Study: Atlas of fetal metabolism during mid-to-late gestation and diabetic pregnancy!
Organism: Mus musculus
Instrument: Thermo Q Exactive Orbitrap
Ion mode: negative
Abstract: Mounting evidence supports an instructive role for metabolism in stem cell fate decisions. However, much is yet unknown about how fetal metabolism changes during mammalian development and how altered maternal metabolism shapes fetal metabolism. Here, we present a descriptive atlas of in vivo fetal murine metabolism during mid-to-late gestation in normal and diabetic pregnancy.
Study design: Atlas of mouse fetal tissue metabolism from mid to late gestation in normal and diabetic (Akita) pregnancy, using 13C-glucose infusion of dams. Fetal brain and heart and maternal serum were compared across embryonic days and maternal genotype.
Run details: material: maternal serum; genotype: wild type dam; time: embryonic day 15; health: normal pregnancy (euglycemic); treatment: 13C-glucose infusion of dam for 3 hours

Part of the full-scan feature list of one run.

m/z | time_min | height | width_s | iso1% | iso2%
428.2057 | 1.53 | 1.8e5 | 20 | - | -
279.1617 | 1.53 | 1.8e5 | 20 | - | -
121.5718 | 1.53 | 1.7e5 | 17 | - | -
305.2471 | 1.57 | 5.1e5 | 25 | - | -
371.1122 | 1.57 | 4.3e5 | 19 | - | -
511.4717 | 1.57 | 4.2e5 | 14 | - | -
280.1976 | 1.57 | 4.1e5 | 28 | - | -
307.1934 | 1.57 | 3.9e5 | 23 | - | -
297.2786 | 1.57 | 3.9e5 | 23 | - | -
270.2066 | 1.57 | 3.9e5 | 22 | - | -
483.4397 | 1.57 | 3.4e5 | 11 | - | -
293.2108 | 1.57 | 3.3e5 | 14 | - | -
211.1692 | 1.57 | 3.1e5 | 14 | - | -
485.4213 | 1.57 | 2.9e5 | 17 | - | -
583.3582 | 1.57 | 2.8e5 | 19 | - | -
414.2113 | 1.57 | 2.7e5 | 17 | - | -
283.3272 | 1.57 | 2.7e5 | 17 | - | -
301.2377 | 1.57 | 2.2e5 | 17 | - | -
265.1798 | 1.57 | 2.1e5 | 14 | - | -
339.3251 | 1.57 | 2.0e5 | 31 | - | -
227.2191 | 1.62 | 4.9e5 | 25 | - | -
255.2577 | 1.62 | 4.2e5 | 19 | - | -
536.5020 | 1.62 | 4.2e5 | 22 | - | -
255.1967 | 1.62 | 4.2e5 | 28 | - | -
322.2374 | 1.62 | 4.1e5 | 25 | - | -
241.0710 | 1.62 | 4.0e5 | 11 | - | -
255.2652 | 1.62 | 3.4e5 | 17 | - | -
279.2450 | 1.62 | 3.2e5 | 17 | - | -
463.1636 | 1.62 | 3.1e5 | 17 | - | -
279.1841 | 1.62 | 2.7e5 | 31 | - | -
227.2284 | 1.62 | 2.4e5 | 14 | - | -
486.1747 | 1.62 | 2.2e5 | 26 | - | -
399.1561 | 1.62 | 1.9e5 | 14 | - | -
412.1747 | 1.67 | 4.9e5 | 22 | - | -
278.2986 | 1.67 | 3.8e5 | 28 | - | -
239.0585 | 1.67 | 3.5e5 | 19 | - | -
278.1940 | 1.67 | 3.2e5 | 22 | - | -
280.2219 | 1.67 | 3.2e5 | 19 | - | -
240.1594 | 1.67 | 3.0e5 | 14 | - | -
235.1692 | 1.67 | 3.0e5 | 36 | - | -
619.2862 | 1.67 | 2.8e5 | 19 | - | -
399.1434 | 1.67 | 2.8e5 | 17 | - | -
278.3717 | 1.67 | 2.6e5 | 20 | - | -
330.2508 | 1.67 | 2.5e5 | 19 | - | -
252.2324 | 1.67 | 2.1e5 | 17 | - | -
251.1278 | 1.71 | 4.9e5 | 28 | - | -
306.2059 | 1.71 | 3.5e5 | 17 | - | -
313.2372 | 1.71 | 3.1e5 | 22 | - | -
281.3920 | 1.71 | 3.0e5 | 19 | - | -
273.1334 | 1.71 | 2.8e5 | 14 | - | -
476.2761 | 1.71 | 2.8e5 | 19 | - | -
341.2793 | 1.71 | 2.8e5 | 22 | - | -
299.1853 | 1.71 | 2.6e5 | 22 | - | -
460.1588 | 1.71 | 2.6e5 | 14 | - | -
209.1532 | 1.71 | 2.6e5 | 17 | - | -
270.1698 | 1.71 | 2.5e5 | 14 | - | -
241.1435 | 1.71 | 2.3e5 | 31 | - | -
821.5653 | 1.71 | 2.3e5 | 25 | - | -
233.1535 | 1.71 | 2.3e5 | 31 | - | -
324.2169 | 1.71 | 2.3e5 | 14 | - | -
339.2274 | 1.71 | 2.2e5 | 19 | - | -
290.2114 | 1.71 | 1.8e5 | 19 | - | -
429.1166 | 1.71 | 1.6e5 | 22 | - | -
349.2367 | 1.76 | 5.1e5 | 19 | - | -
279.1225 | 1.76 | 4.0e5 | 14 | - | -
500.2765 | 1.76 | 3.5e5 | 17 | - | -
151.0383 | 1.76 | 3.5e5 | 22 | - | -
165.0393 | 1.76 | 3.4e5 | 22 | - | -
471.3097 | 1.76 | 3.3e5 | 20 | - | -
239.1278 | 1.76 | 3.1e5 | 22 | - | -
201.0212 | 1.76 | 2.8e5 | 11 | - | -
227.1277 | 1.76 | 2.8e5 | 22 | - | -
278.2004 | 1.76 | 2.7e5 | 25 | - | -
297.1694 | 1.76 | 2.7e5 | 25 | - | -
85.0278 | 1.76 | 2.5e5 | 39 | - | -
437.2650 | 1.76 | 2.2e5 | 25 | - | -
167.1061 | 1.76 | 2.2e5 | 17 | - | -
179.0898 | 1.76 | 2.0e5 | 14 | - | -
239.1390 | 1.76 | 1.6e5 | 22 | - | -
113.0592 | 1.80 | 4.6e5 | 31 | - | -
311.2213 | 1.80 | 4.1e5 | 17 | - | -
389.2682 | 1.80 | 4.0e5 | 19 | - | -
185.1167 | 1.80 | 3.6e5 | 22 | - | -
149.0228 | 1.80 | 3.5e5 | 25 | - | -
295.1537 | 1.80 | 3.0e5 | 22 | - | -
119.0485 | 1.80 | 2.9e5 | 22 | - | -
309.2058 | 1.80 | 2.6e5 | 19 | - | -
197.1168 | 1.80 | 2.1e5 | 17 | - | -
311.1487 | 1.80 | 1.5e5 | 22 | - | -
255.2822 | 1.80 | 1.3e5 | 31 | - | -
531.2978 | 1.80 | 1.3e5 | 11 | - | -
343.1900 | 1.85 | 4.4e5 | 22 | - | -
199.1327 | 1.85 | 2.8e5 | 25 | - | -
358.1855 | 1.85 | 2.8e5 | 17 | - | -
143.0697 | 1.85 | 2.5e5 | 23 | - | -
241.1070 | 1.85 | 2.4e5 | 17 | - | -
217.0163 | 1.85 | 2.4e5 | 17 | - | -
389.1954 | 1.85 | 2.3e5 | 17 | - | -
243.1226 | 1.85 | 2.2e5 | 25 | - | -
159.1375 | 1.85 | 2.1e5 | 14 | - | -
487.3041 | 1.85 | 2.1e5 | 14 | - | -
447.3101 | 1.85 | 1.8e5 | 14 | - | -
154.0858 | 1.85 | 1.8e5 | 28 | - | -
188.0049 | 1.90 | 3.4e5 | 11 | - | -
639.3404 | 1.90 | 3.2e5 | 11 | - | -
403.2471 | 1.90 | 2.6e5 | 14 | - | -
173.1168 | 1.90 | 2.2e5 | 19 | - | -
213.1594 | 1.94 | 4.2e5 | 8 | - | -
499.3060 | 1.94 | 4.2e5 | 11 | - | -
145.1217 | 1.94 | 4.1e5 | 11 | - | -
463.3044 | 1.94 | 3.4e5 | 17 | - | -
451.3268 | 1.94 | 3.3e5 | 11 | - | -
169.0855 | 1.94 | 3.2e5 | 25 | - | -
183.1011 | 1.94 | 3.1e5 | 25 | - | -
184.0965 | 1.94 | 2.7e5 | 8 | - | -
445.1124 | 1.94 | 2.6e5 | 11 | - | -
201.1117 | 1.94 | 2.4e5 | 40 | - | -
225.1119 | 1.94 | 2.3e5 | 28 | - | -
164.9766 | 1.94 | 2.0e5 | 11 | - | -
391.2112 | 1.94 | 1.3e5 | 17 | - | -
377.1955 | 1.99 | 5.1e5 | 8 | - | -
311.0758 | 1.99 | 5.0e5 | 14 | - | -
255.1589 | 1.99 | 5.0e5 | 11 | - | -
281.1748 | 1.99 | 5.0e5 | 14 | - | -
242.1387 | 1.99 | 4.6e5 | 17 | - | -
185.0804 | 1.99 | 4.5e5 | 14 | - | -
271.1906 | 1.99 | 4.1e5 | 25 | - | -
187.0960 | 1.99 | 4.1e5 | 14 | - | -
421.2574 | 1.99 | 4.0e5 | 11 | - | -
467.2991 | 1.99 | 3.9e5 | 8 | - | -
216.1227 | 1.99 | 3.7e5 | 29 | - | -
465.3196 | 1.99 | 3.7e5 | 14 | - | -
309.1693 | 1.99 | 3.6e5 | 20 | - | -
267.0864 | 1.99 | 3.3e5 | 14 | - | -
215.0911 | 1.99 | 2.8e5 | 11 | - | -
285.1328 | 1.99 | 2.8e5 | 25 | - | -
163.0151 | 1.99 | 2.7e5 | 11 | - | -
175.0960 | 1.99 | 2.7e5 | 11 | - | -
257.1383 | 1.99 | 2.5e5 | 28 | - | -
189.1118 | 1.99 | 2.3e5 | 20 | - | -
215.0006 | 1.99 | 1.9e5 | 17 | - | -
207.0108 | 1.99 | 1.7e5 | 11 | - | -
171.0647 | 1.99 | 1.6e5 | 14 | - | -
227.0914 | 1.99 | 1.6e5 | 14 | - | -
225.1595 | 2.04 | 5.0e5 | 23 | - | -
172.9637 | 2.08 | 5.0e5 | 17 | - | -
165.0542 | 2.08 | 4.1e5 | 29 | - | -
203.0005 | 2.08 | 2.7e5 | 17 | - | -
171.0105 | 2.08 | 2.0e5 | 20 | - | -
173.0521 | 2.08 | 1.8e5 | 36 | - | -
249.0869 | 2.13 | 4.8e5 | 45 | 14 | -
79.9554 | 2.13 | 2.9e5 | 34 | - | -
625.3253 | 2.13 | 1.2e5 | 20 | - | -
172.9977 | 2.18 | 4.5e5 | 18 | - | -
353.0087 | 2.18 | 4.1e5 | 18 | - | -
156.0650 | 2.18 | 3.3e5 | 45 | - | -
172.9320 | 2.18 | 2.1e5 | 9 | - | -
665.2991 | 2.18 | 1.7e5 | 18 | - | -
103.0748 | 2.18 | 1.5e5 | 27 | - | -
206.0208 | 2.18 | 1.5e5 | 27 | - | -
535.1981 | 2.18 | 1.3e5 | 20 | - | -
161.1168 | 2.18 | 1.0e5 | 20 | - | -
187.0730 | 2.18 | 7.7e4 | 20 | - | -
367.0241 | 2.18 | 7.1e4 | 20 | - | -
368.9706 | 2.18 | 5.3e4 | 20 | - | -
273.0905 | 2.23 | 5.9e4 | 42 | - | -
171.1123 | 2.23 | 5.7e4 | 30 | - | -
200.0373 | 2.28 | 1.0e5 | 36 | - | -
91.0536 | 2.28 | 5.8e4 | 33 | - | -
171.0549 | 2.28 | 4.8e4 | 33 | - | -
417.1173 | 2.28 | 4.8e4 | 46 | - | -
328.1210 | 2.28 | 4.7e4 | 40 | - | -
206.1382 | 2.33 | 1.8e5 | 42 | - | -
173.9851 | 2.33 | 1.6e5 | 24 | - | -
144.0438 | 2.33 | 8.3e4 | 80 | - | -
98.0232 | 2.33 | 7.0e4 | 244 | - | -
229.1432 | 2.33 | 6.3e4 | 58 | - | -
285.1695 | 2.33 | 4.9e4 | 33 | - | -
188.0337 | 2.37 | 2.1e5 | 62 | - | -
127.0497 | 2.37 | 1.5e5 | 30 | - | -
115.0020 | 2.37 | 1.0e5 | 82 | - | -
275.1026 | 2.37 | 5.9e4 | 40 | - | -
243.1139 | 2.37 | 4.5e4 | 49 | - | -
415.0799 | 2.42 | 3.2e5 | 27 | 21 | -
105.9878 | 2.42 | 1.2e5 | 15 | - | -
116.0701 | 2.42 | 8.2e4 | 37 | - | -
245.0920 | 2.47 | 4.1e5 | 43 | 17 | -
241.0817 | 2.47 | 3.5e5 | 34 | 13 | -
133.0854 | 2.47 | 2.7e5 | 27 | - | -
263.0583 | 2.47 | 2.0e5 | 43 | - | -
337.0374 | 2.47 | 9.9e4 | 33 | - | -
429.0953 | 2.47 | 9.7e4 | 15 | - | -
138.0180 | 2.47 | 9.7e4 | 80 | - | -
407.3621 | 2.47 | 5.7e4 | 15 | - | -
183.0647 | 2.47 | 5.2e4 | 25 | - | -
105.0541 | 2.47 | 3.7e4 | 103 | - | -
228.1229 | 2.47 | 2.9e4 | 37 | - | -
380.2550 | 2.47 | 2.9e4 | 19 | - | -
121.0391 | 2.53 | 4.3e5 | 31 | 7 | -
217.0162 | 2.53 | 1.7e5 | 28 | - | -
